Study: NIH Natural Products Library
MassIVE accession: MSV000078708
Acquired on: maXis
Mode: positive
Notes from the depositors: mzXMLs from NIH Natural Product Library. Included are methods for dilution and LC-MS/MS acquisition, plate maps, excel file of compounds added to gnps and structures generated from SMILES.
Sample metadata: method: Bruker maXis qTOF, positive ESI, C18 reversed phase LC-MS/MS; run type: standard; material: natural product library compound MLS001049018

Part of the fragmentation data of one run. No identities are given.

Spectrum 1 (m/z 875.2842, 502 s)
strong (>30%): 241.0840 259.0937 277.1049 287.0881 288.0916 305.1006 323.1073 589.3592 643.4083 815.5538 872.6170 873.6166
medium (5-30%): 324.1080 501.3122

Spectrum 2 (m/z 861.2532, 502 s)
strong (>30%): 163.1117 267.1198 378.1935 415.1715 416.1827 471.2374 527.2992 675.3370 800.5173
medium (5-30%): 164.1144 473.2385 563.2221 858.5258 859.5460

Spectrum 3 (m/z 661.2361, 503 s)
strong (>30%): 151.0725 179.0685 189.0508 225.0754 549.3389 601.4351
medium (5-30%): 133.0636 161.0666 197.0827 226.0734 377.1829 438.2174 591.4004 659.4523

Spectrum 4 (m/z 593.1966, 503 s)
strong (>30%): 213.0735 481.2721 591.3829
medium (5-30%): 139.0719 167.0698 177.0510 185.0813 195.0613 196.0739 479.2594 482.2708 497.3526 533.3884 534.3810

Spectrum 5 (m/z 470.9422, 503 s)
strong (>30%): 116.0519 172.1165 469.3842
medium (5-30%): 116.0716 128.1410 129.9982 164.9022 173.1126 177.0351 177.1649 184.8860 263.7533 286.0223 461.1778

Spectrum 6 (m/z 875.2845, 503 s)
strong (>30%): 259.0962 261.1082 277.1024 287.0894 305.1008 323.1124 324.1176 379.1817 700.4679 757.5286 815.5646 816.5701 872.6133 873.6093

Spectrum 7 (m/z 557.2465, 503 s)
strong (>30%): 107.9631 123.0389 175.0625 237.9452 268.2620 283.2762 460.0331 489.2984 489.3513 498.6984 552.0411 554.8785 555.3568 555.3755

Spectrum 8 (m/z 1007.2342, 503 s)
strong (>30%): 939.5927 940.5880 941.5939
medium (5-30%): 158.9619 242.9199 301.1737 352.8397 431.2484 447.9306 487.2666 524.3632 702.8062 737.8986 941.7920

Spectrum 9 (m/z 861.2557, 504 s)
strong (>30%): 226.9487 286.1811 287.1813 303.1281 321.1296 333.1694 369.2207 439.1554 471.2298 472.2384 750.4402 796.5717 858.5145 859.5306

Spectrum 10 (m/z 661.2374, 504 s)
strong (>30%): 133.0657 207.0647 225.0768 489.3141 549.3401 601.4422
medium (5-30%): 151.0775 179.0741 226.0810 437.2051 602.4291 658.4930 659.4584 659.4950

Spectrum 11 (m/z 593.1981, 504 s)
strong (>30%): 139.0748 167.0732 213.0742 481.2787 533.3770 534.3882 591.3816
medium (5-30%): 121.0646 177.0528 193.0511 195.0686 309.1349 367.1333 421.2479

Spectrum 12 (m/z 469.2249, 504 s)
strong (>30%): 116.0544 172.1149
medium (5-30%): 126.1292 129.9848 179.8376 248.2413 268.1192 297.3311 393.8617 413.8545 440.1311 467.3038 467.3547 467.4143

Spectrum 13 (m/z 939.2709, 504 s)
strong (>30%): 99.1213 122.1005 123.9416 158.9663 243.9485 312.1552 330.3570 339.9834 362.9261 415.2404 483.1774 582.1645 662.5165 822.7707

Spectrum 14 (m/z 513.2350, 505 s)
strong (>30%): 172.1194 185.1096 218.0853 292.2838 304.8005 337.8144 339.6862 358.1503 368.4112 429.9566 473.0897 485.9111 496.7680 511.3465

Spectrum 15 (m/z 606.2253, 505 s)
strong (>30%): 218.1235 226.9548 276.1606 304.1520 322.1666 434.2888
medium (5-30%): 128.9590 189.1251 201.7782 258.1487 324.1734 493.2778 603.4219 604.6232

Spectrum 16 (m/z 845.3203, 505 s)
strong (>30%): 158.9638 161.1013 226.9568 279.0858 297.0977 318.1663 346.1619 371.1592 561.3231 611.4044 842.5770 842.6846 843.5811 843.6254

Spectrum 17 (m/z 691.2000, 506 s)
strong (>30%): 205.0862 251.0919 689.4926
medium (5-30%): 189.0921 206.0873 223.0953 233.0814 252.0955 269.1020 325.1627 520.3000 631.4205 632.4290 688.4734

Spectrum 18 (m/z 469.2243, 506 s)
strong (>30%): 116.0536 172.1157 173.1175 204.0947
medium (5-30%): 109.0643 117.0542 128.0724 148.0249 155.0065 197.9826 210.0488 270.3171 279.8970 454.8666

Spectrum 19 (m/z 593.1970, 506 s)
strong (>30%): 479.2533 533.3921 591.3843
medium (5-30%): 149.0534 195.0662 213.0759 214.0843 252.8788 305.1697 419.2219 480.2587 481.2546 533.3664 545.3672

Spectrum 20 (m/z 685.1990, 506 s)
strong (>30%): 125.0230 244.1368 249.0668 251.0956 269.1012 280.1563 404.2025 411.1102 574.3351 575.3181 576.3545 577.3754 628.4478 683.4142

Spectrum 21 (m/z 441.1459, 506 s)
strong (>30%): 130.0167 171.0051 227.0790 243.1068 307.2728 334.1956 350.9143 371.1689 372.1685 373.1444 393.2342 438.2434 438.5086 439.3300

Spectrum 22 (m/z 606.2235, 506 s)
strong (>30%): 133.1053 158.9613 217.1459 236.1411 276.1559 304.1559 322.1644 355.0724 381.1490 494.2696 561.3829 574.8074 603.4077 603.4648

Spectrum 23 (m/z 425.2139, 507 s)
strong (>30%): 144.0013 185.8879 214.9608 215.0951 222.0864 272.1037 357.2588 383.1609 386.0297 402.2926 418.3210 418.4471 422.2338 423.2609

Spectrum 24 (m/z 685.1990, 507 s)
strong (>30%): 158.9618 176.1339 232.1366 244.1299 247.0941 249.1117 298.9915 371.7659 459.2668 572.3871 577.3600 626.4504 662.1386 683.4587

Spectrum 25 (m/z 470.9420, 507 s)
strong (>30%): 116.0520 172.1143 469.3835
medium (5-30%): 128.1471 132.9838 159.9618 173.1192 185.8879 188.9887 282.7075 298.9984 381.4370 407.2015 468.7585

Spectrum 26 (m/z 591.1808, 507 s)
strong (>30%): 193.0482 211.0619 479.2605 589.4225
medium (5-30%): 109.0311 166.0562 194.1228 221.1264 310.3104 333.0654 335.2097 419.2436 531.3633 532.3734

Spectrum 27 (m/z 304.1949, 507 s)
strong (>30%): 176.9061 201.9963 212.2374 213.1758 216.1004 219.0891 220.1125 232.1003 237.0506 241.2178 245.1220 261.2038 273.8037 275.1563

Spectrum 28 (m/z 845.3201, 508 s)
strong (>30%): 207.0987 233.0811 235.0904 279.0846 280.0850 282.1502 318.1649 347.1627 498.2928 561.3388 785.5903 842.5752 842.6365 843.5841

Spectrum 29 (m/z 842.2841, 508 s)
strong (>30%): 143.0955 189.0872 207.0986 226.9519 251.0964 273.1520 279.0864 282.1487 283.1530 328.1521 559.3435 670.4480 774.4902 785.5941

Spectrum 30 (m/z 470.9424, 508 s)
strong (>30%): 116.0523 172.1145
medium (5-30%): 112.8545 143.9847 158.9587 164.9588 173.1160 174.1229 197.9852 205.2221 335.2878 358.0636 467.8015 469.3783

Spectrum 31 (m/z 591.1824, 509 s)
strong (>30%): 165.0572 178.0512 193.0514 211.0637 212.0677 307.1139 348.3053 372.1696 418.2317 479.2675 517.3330 531.3636 588.3782 589.4167

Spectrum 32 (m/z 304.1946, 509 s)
strong (>30%): 173.1065 212.2379 213.2396 227.2858 247.1794 302.2035
medium (5-30%): 155.8922 211.1462 212.1879 259.1231 269.3100

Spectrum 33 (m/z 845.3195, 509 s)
strong (>30%): 254.1499 277.1494 279.0824 300.1661 328.1577 346.1631 561.3513 610.4036 673.4506 782.5593 785.6039 842.5704 843.5778 843.5906

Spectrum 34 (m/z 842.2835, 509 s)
strong (>30%): 158.9631 173.0987 207.1064 226.9506 254.1558 279.0854 297.0890 328.1566 346.1671 498.2803 610.4072 621.3639 782.5523 783.5737

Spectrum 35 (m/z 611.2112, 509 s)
strong (>30%): 117.0882 135.0058 189.0541 206.0955 239.0492 255.2365 345.2255 355.0571 409.7752 496.3200 573.7577 577.3892 609.1083 609.3426

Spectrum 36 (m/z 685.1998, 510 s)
strong (>30%): 150.0949 174.1333 205.0863 216.1381 233.0892 234.1446 244.1305 249.1055 262.1420 308.1818 404.2082 516.3263 629.4495 683.4438

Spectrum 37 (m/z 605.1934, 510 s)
strong (>30%): 151.0765 179.0709 180.0765 197.0842 225.0759 381.1584 493.2743 494.2733 603.4136 603.4435
medium (5-30%): 197.9730 258.1403 265.9643 433.2524

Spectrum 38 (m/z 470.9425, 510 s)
strong (>30%): 172.1148
medium (5-30%): 102.8894 116.0541 117.8885 128.1443 129.9825 130.0778 148.0222 149.0556 166.9920 173.1168 174.1160 390.1376 469.3907

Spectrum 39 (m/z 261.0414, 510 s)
strong (>30%): 204.0688 228.0808 233.1165 234.1152 245.1152 247.1273 247.1729 248.1250
medium (5-30%): 258.8154

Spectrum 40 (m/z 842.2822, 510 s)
strong (>30%): 189.0928 226.9517 233.0834 254.1609 261.0767 279.0849 280.0898 300.1511 318.1725 346.1654 498.2761 558.3022 671.4191 673.4731

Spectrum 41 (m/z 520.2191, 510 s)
strong (>30%): 121.1018 135.0432 149.0998 182.2118 184.8929 190.1237 191.1077 201.0973 229.0865 250.1403 296.1519 334.2023 517.3627 518.3577

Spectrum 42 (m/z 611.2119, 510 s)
strong (>30%): 179.0643 221.0430 227.2016 261.1227 272.1490 307.1432 311.2932 497.0426 556.9769 589.4232 602.7811 607.3291 608.4070 609.3448

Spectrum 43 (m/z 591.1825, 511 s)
strong (>30%): 121.0011 193.0502 209.1178 252.1257 309.3177 320.8579 385.1717 419.2513 431.1001 487.3288 531.3625 531.4196 588.8339 589.4330

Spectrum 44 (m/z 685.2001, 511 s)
strong (>30%): 216.1369 234.1507 244.1338 290.1467 308.1510 404.2000 433.2571 439.2000 440.2050 514.3076 516.3271 552.3231 576.3598 628.4566

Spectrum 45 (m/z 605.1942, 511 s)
strong (>30%): 179.0697 207.0651 225.0777 493.2763 545.3779 546.3736
medium (5-30%): 189.0547 197.0820 321.1259 433.2575 494.2763 602.4409 603.4109 603.4297

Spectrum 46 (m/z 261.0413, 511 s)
strong (>30%): 174.0901 202.1037 219.0860 229.1773 244.1102 246.1169

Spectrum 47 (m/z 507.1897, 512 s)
strong (>30%): 135.9934 150.9327 184.8824 304.2000 328.1508 328.2085 371.1663 382.3585 395.2376 397.2307 426.9456 437.2456 438.2463 505.3349

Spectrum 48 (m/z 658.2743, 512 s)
strong (>30%): 189.0553 207.0643 225.0766 377.1908 495.2601 546.3781
medium (5-30%): 371.1658 383.1472 434.2553 547.4092 549.3365 601.4438 602.4523 623.3557

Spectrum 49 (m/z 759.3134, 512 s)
strong (>30%): 161.0585 320.1473 551.3278 605.3817 647.4532 687.4392 691.4486 756.5197 757.0284 757.5401
medium (5-30%): 107.9655 119.8372 349.7633 535.3248

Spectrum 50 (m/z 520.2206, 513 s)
strong (>30%): 135.0780 148.1119 149.0954 163.1098 178.1042 191.1032 208.1339 209.1081 250.1432 251.1494 278.1401 297.1526 408.2765 517.3777

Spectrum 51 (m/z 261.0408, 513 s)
strong (>30%): 115.0470 219.0857 248.1503
medium (5-30%): 237.0470

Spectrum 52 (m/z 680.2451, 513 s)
strong (>30%): 383.1376 439.2001 495.2666 496.2676 551.3265 607.3908
medium (5-30%): 226.9510 384.1422 440.2104 497.2737 552.3351 663.4481 664.4557 678.4767

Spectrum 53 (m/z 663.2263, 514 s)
strong (>30%): 383.1409 439.2017 495.2645 496.2637 551.3282
medium (5-30%): 225.0718 251.0467 327.0753 377.1907 440.2051 549.3427 552.3258 607.3860 661.4607

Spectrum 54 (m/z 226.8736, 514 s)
strong (>30%): 132.0763 140.0452 169.0715 171.0883 183.0895 185.1069 193.0844 197.1124 211.1230 212.1219
medium (5-30%): 195.0946 201.2301

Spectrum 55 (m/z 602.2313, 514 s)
strong (>30%): 133.0656 161.0601 207.0645 225.0750 545.3784
medium (5-30%): 179.0709 189.0544 321.1267 433.2564 488.2893 489.3049 493.2760 546.3738 600.4221

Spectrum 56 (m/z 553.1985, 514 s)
strong (>30%): 550.6267 551.3522 551.6260
medium (5-30%): 107.9695 160.0672 190.1558 197.9750 221.0846 298.3516 313.1899 527.3080 528.6708 532.7422 551.3151

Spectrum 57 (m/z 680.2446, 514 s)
strong (>30%): 383.1407 439.2027 495.2638 551.3270 552.3282 607.3845
medium (5-30%): 307.1115 384.1446 440.2025 496.2674 553.3313 608.3929 663.4453 664.4467

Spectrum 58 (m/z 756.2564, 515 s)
strong (>30%): 251.0928 320.1530 685.4376 686.4407 687.4510 695.3495 711.3773
medium (5-30%): 173.0594 188.0866 226.9490 631.4358 647.4346 696.5167 712.3771

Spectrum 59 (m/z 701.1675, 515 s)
strong (>30%): 122.0962 123.0966 127.1393 129.0924 158.9606 158.9803 184.8904 226.9542 323.2512 377.2730 548.3543 621.4235 698.4618 699.5001

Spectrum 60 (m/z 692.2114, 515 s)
strong (>30%): 177.0854 205.0885 216.1380 233.0777 251.0887 269.1010 577.3538 607.4375 631.4039 632.4418 632.4603 688.4515 689.4949 690.4904

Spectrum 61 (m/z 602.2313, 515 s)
strong (>30%): 179.0705 207.0651 225.0762 433.2573 488.3000 490.3121 493.2818 545.3834 600.4248
medium (5-30%): 133.0632 158.9675 165.0553 281.1462 546.3846

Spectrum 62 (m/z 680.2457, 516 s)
strong (>30%): 383.1425 439.2043 495.2653 496.2696 551.3304 607.3900 608.3947
medium (5-30%): 327.0812 384.1455 440.2061 497.2729 552.3361 553.3485 663.4626

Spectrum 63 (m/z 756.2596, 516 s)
strong (>30%): 535.3220 585.3924 647.4489 685.4346 686.4362 711.3757 712.3842
medium (5-30%): 256.1354 274.1421 423.7772 433.2488 584.3992 687.4499 695.3377

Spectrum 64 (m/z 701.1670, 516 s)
strong (>30%): 135.0066 158.9605 191.1042 214.9726 219.1009 226.9498 248.1571 264.1618 289.1388 312.2929 386.2645 416.2087 585.4213 699.4838

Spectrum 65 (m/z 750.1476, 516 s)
strong (>30%): 685.4337 709.3821 710.3834 711.3774
medium (5-30%): 200.1507 231.9185 334.1779 442.3226 653.3270 656.3242 686.4363 693.3472 694.3457 712.3828

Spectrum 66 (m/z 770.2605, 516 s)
strong (>30%): 108.0812
medium (5-30%): 109.0777 158.9682 215.0195 320.1676 328.9520 350.1546 391.2800 438.8060 441.7682 507.1451 685.4358 686.4453 687.4568

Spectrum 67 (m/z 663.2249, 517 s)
strong (>30%): 383.1392 439.2026 495.2657 496.2692 551.3254
medium (5-30%): 251.0394 327.0757 328.0732 384.1448 440.2077 552.3305 607.3969 661.4512 661.4949

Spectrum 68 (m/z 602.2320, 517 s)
strong (>30%): 225.0791 378.1832 491.3157 545.3732
medium (5-30%): 123.0900 151.0757 179.0706 197.0985 226.9500 264.9512 490.3136 493.2711 598.9472 600.4473

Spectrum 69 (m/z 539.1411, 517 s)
strong (>30%): 441.2090 497.2785 498.2752
medium (5-30%): 184.8931 207.0252 382.1169 415.0256 442.2196 491.3489 496.3379 499.2790 537.3524 537.3685 537.3905

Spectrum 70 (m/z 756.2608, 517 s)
strong (>30%): 584.3848 644.4067 685.4270 686.4391 711.3741 712.3811
medium (5-30%): 158.9663 274.1405 439.2089 535.3212 645.4366 686.5049 695.3494 696.3562

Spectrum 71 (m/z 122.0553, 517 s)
strong (>30%): 106.0669 107.0737 108.0750 120.0829

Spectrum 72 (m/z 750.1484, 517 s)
strong (>30%): 685.4308 693.3463 709.3760 710.3840 711.3817
medium (5-30%): 385.1615 387.1982 441.2955 521.2382 653.3169 686.4391 694.3611 695.3462 712.3805

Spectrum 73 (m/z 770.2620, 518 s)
strong (>30%): 108.0810 109.0790
medium (5-30%): 104.1081 110.0662 151.0818 158.9674 318.2220 322.2108 421.2727 438.2626 632.4316 685.4341 686.4349 767.6319

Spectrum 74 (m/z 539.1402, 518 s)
strong (>30%): 497.2801
medium (5-30%): 129.9883 132.9907 150.0466 158.9659 228.9184 235.0451 282.2726 283.0388 441.2115 471.2308 498.2908 500.2749 537.3303

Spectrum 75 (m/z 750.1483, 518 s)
strong (>30%): 709.3779 710.3849 711.3778
medium (5-30%): 385.2245 387.2153 576.4065 654.3216 685.4314 686.4399 693.3493 694.3524 695.3527 709.1970 712.3825

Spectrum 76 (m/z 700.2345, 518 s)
strong (>30%): 226.9504 256.1352 320.1488 416.2029 528.3242 640.4507
medium (5-30%): 165.0596 201.1277 228.1384 274.1410 302.1306 312.2998 529.3303 641.4493

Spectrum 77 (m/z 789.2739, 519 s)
strong (>30%): 122.0972 123.1000 130.1600 226.9548 254.1560 346.1648 786.5102 787.5213
medium (5-30%): 124.0887 255.1396 282.1445 495.2543 678.4355 786.5883

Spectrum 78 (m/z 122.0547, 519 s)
strong (>30%): 106.0664 107.0708
medium (5-30%): 108.0876

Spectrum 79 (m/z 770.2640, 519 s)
strong (>30%): 108.0807
medium (5-30%): 109.0773 158.9678 207.0627 226.9522 335.2144 346.2253 391.2784 495.2528 531.2283 544.3312 642.4695 685.4360 686.4355

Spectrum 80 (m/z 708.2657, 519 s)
strong (>30%): 439.2039 495.2621 496.2711 551.3239 552.3310 607.3885
medium (5-30%): 129.9874 328.0969 333.0581 383.1446 439.1136 440.2154 608.3945 705.4937

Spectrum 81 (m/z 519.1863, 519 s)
strong (>30%): 407.2434 517.3596
medium (5-30%): 148.9173 157.8667 184.8857 257.1341 295.1204 351.1797 371.8614 408.2498 463.2886 515.4558 516.3199 517.4285

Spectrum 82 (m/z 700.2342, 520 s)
strong (>30%): 226.9512 228.1353 246.1486 274.1432 302.1396 320.1497 416.2017 528.3278 529.3328 640.4567 641.4545
medium (5-30%): 256.1344 588.3438 589.3556

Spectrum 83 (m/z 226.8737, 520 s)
strong (>30%): 112.1094 117.0691 128.0611 171.0910 173.1905 183.0925 184.1011 185.1071 197.1070 209.1124 210.0834 210.1186 212.1452 224.8979

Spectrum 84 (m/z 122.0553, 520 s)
strong (>30%): 106.0654 107.0745

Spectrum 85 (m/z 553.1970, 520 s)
strong (>30%): 313.1780 550.6330 551.3661 551.6281
medium (5-30%): 129.9883 181.1640 228.1359 265.1749 267.1946 298.3439 402.2083 498.2732 544.8555 551.4257

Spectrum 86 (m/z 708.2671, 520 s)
strong (>30%): 152.0743 233.0835 283.1123 383.1505 439.2001 495.2628 497.2636 551.3195 552.3362 607.3928 608.3999 645.4263 663.4501 705.5196

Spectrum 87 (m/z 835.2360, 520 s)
strong (>30%): 173.0784 175.1225
medium (5-30%): 115.8747 166.0907 171.0977 172.1115 172.1600 177.1522 226.9461 227.9573 243.9453 362.9386 686.4217 831.6072

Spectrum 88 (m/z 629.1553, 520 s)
strong (>30%): 125.0587 129.9850 260.9430 287.1518 288.1476 357.1527 404.2906 446.3285 564.3696 573.3864 595.8730 598.3387 626.3997 627.4955

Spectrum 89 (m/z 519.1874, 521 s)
strong (>30%): 407.2388
medium (5-30%): 158.0642 295.1166 298.3306 299.0770 337.9241 351.1801 386.1932 408.2425 409.2419 429.8369 463.3029 478.4988 517.3725

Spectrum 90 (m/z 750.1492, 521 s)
strong (>30%): 709.3785 710.3834 711.3795
medium (5-30%): 685.4246 693.3511 694.3505 695.3425 712.3843
weak (<5%): 333.0630 632.4238 654.3249 686.4456 696.3411 713.3761

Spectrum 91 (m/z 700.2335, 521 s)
strong (>30%): 201.1292 228.1429 246.1487 256.1327 257.1434 274.1425 292.1554 320.1465 321.1474 416.2054 528.3339 588.3442 640.4554 641.4592
